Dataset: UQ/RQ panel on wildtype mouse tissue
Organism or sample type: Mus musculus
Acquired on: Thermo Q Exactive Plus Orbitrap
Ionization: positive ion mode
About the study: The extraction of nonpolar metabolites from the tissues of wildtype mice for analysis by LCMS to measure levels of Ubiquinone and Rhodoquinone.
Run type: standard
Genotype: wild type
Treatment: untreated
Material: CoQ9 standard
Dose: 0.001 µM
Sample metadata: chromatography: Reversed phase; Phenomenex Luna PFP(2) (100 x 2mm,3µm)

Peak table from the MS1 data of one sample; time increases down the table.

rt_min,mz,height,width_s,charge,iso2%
6.26,611.6,3.6e4,14,-,-
6.26,670.6,2.6e4,8,-,-
6.26,773.6,1.4e4,14,-,-
6.26,829.6,1.1e4,13,-,-
6.26,817.5,9.5e3,10,-,-
6.29,695.6,1.2e4,12,-,-
6.29,689.5,9.7e3,18,-,-
6.30,624.6,1.8e4,4,-,-
6.30,608.6,1.6e4,4,-,-
6.30,758.6,1.6e4,17,-,-
6.30,757.6,1.3e4,27,-,-
6.31,654.6,2.9e4,19,1,-
6.31,636.6,2.8e4,6,1,-
6.31,605.4,2.3e4,12,-,-
6.31,633.6,9.4e3,6,-,-
6.32,629.5,2.2e4,78,-,-
6.32,618.6,2.0e4,15,-,-
6.32,601.5,1.8e4,8,-,-
6.32,714.7,1.5e4,17,-,-
6.32,879.8,1.2e4,8,-,-
6.32,851.6,1.1e4,28,1,-
6.32,971.7,1.1e4,50,-,-
6.32,730.7,1.0e4,6,-,-
6.32,683.6,9.5e3,7,-,-
6.32,900.8,9.1e3,4,-,-
6.33,943.7,2.6e4,85,-,-
6.33,697.6,1.9e4,4,-,-
6.33,698.8,1.5e4,6,-,-
6.33,700.6,1.2e4,31,-,-
6.33,625.6,1.0e4,18,-,-
6.33,765.5,9.7e3,35,-,-
6.33,609.6,9.4e3,2,-,-
6.34,617.5,1.1e4,16,1,-
6.34,771.6,1.1e4,10,-,-
6.34,873.7,1.0e4,10,-,-
6.36,857.7,2.4e4,21,-,-
6.36,626.6,1.3e4,4,-,-
6.36,661.5,1.1e4,8,-,-
6.37,724.5,9.6e3,22,1,-
6.38,610.6,6.7e4,5,-,-
